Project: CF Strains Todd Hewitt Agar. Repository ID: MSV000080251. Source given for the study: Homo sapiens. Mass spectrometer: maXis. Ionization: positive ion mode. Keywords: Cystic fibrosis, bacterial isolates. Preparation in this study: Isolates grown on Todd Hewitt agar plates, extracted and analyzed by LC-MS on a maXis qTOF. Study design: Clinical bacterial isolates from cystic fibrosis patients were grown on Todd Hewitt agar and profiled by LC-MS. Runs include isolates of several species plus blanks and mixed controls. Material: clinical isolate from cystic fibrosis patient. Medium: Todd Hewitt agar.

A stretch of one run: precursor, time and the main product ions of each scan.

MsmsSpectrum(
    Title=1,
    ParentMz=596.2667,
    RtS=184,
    peakList={
    552.271: 323,
    464.238: 210,
    326.173: 276,
    244.165: 265,
    240.099: 176,
    227.114: 1000,
    217.116: 291,
    213.088: 505,
    197.127: 184,
    110.071: 702
}
)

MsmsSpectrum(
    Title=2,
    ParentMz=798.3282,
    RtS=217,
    peakList={
    798.330: 1000,
    647.255: 100,
    496.273: 91,
    440.247: 120,
    341.180: 92,
    245.125: 129,
    229.158: 188,
    223.156: 101,
    204.106: 117,
    133.062: 118
}
)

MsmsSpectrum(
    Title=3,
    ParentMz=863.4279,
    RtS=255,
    peakList={
    863.430: 1000,
    641.338: 278,
    548.271: 378,
    542.262: 284,
    456.275: 209,
    326.173: 223,
    244.131: 243,
    230.120: 221,
    229.154: 321,
    213.124: 237
}
)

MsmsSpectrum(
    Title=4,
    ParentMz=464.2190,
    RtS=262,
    peakList={
    409.189: 161,
    408.685: 198,
    408.174: 246,
    407.675: 1000,
    398.725: 111,
    336.149: 120,
    301.164: 123,
    229.151: 175,
    136.077: 145,
    120.077: 137
}
)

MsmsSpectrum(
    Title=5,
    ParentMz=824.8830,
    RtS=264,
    peakList={
    822.459: 266,
    563.214: 400,
    562.220: 1000,
    491.174: 739,
    441.249: 379,
    440.251: 734,
    245.116: 400,
    244.125: 589,
    230.117: 284,
    229.154: 529
}
)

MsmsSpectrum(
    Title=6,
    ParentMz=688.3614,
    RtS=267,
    peakList={
    610.345: 221,
    543.795: 189,
    457.253: 187,
    428.218: 189,
    365.217: 257,
    231.113: 231,
    230.114: 1000,
    215.140: 184,
    116.069: 197,
    86.098: 291
}
)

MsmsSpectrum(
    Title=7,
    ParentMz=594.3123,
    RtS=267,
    peakList={
    583.321: 279,
    486.267: 151,
    472.294: 174,
    455.267: 162,
    344.175: 193,
    342.181: 185,
    246.118: 143,
    245.113: 1000,
    229.152: 149,
    217.134: 146
}
)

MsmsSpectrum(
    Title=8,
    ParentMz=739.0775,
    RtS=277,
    peakList={
    694.401: 180,
    584.319: 203,
    583.316: 311,
    453.267: 169,
    361.193: 174,
    360.196: 196,
    246.117: 214,
    245.113: 1000,
    230.110: 180,
    229.153: 271
}
)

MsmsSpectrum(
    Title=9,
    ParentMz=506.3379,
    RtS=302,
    peakList={
    506.337: 1000,
    460.720: 309,
    340.099: 271,
    316.019: 292,
    314.928: 280,
    303.155: 314,
    301.148: 292,
    269.074: 309,
    239.043: 254,
    163.111: 288
}
)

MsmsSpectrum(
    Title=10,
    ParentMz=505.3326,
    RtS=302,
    peakList={
    505.333: 1000,
    481.111: 100,
    386.718: 107,
    375.688: 103,
    216.144: 101,
    184.948: 97,
    160.932: 94,
    146.056: 106,
    126.052: 97,
    109.078: 103
}
)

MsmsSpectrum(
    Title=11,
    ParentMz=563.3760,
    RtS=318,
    peakList={
    563.376: 1000,
    547.343: 128,
    440.851: 130,
    353.086: 139,
    336.090: 147,
    233.194: 156,
    229.162: 128,
    225.040: 165,
    155.085: 156,
    136.114: 175
}
)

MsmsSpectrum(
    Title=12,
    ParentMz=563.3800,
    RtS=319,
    peakList={
    563.382: 1000,
    415.159: 106,
    406.141: 91,
    403.991: 106,
    403.935: 83,
    370.084: 95,
    315.685: 90,
    230.160: 83,
    199.038: 81,
    131.003: 83
}
)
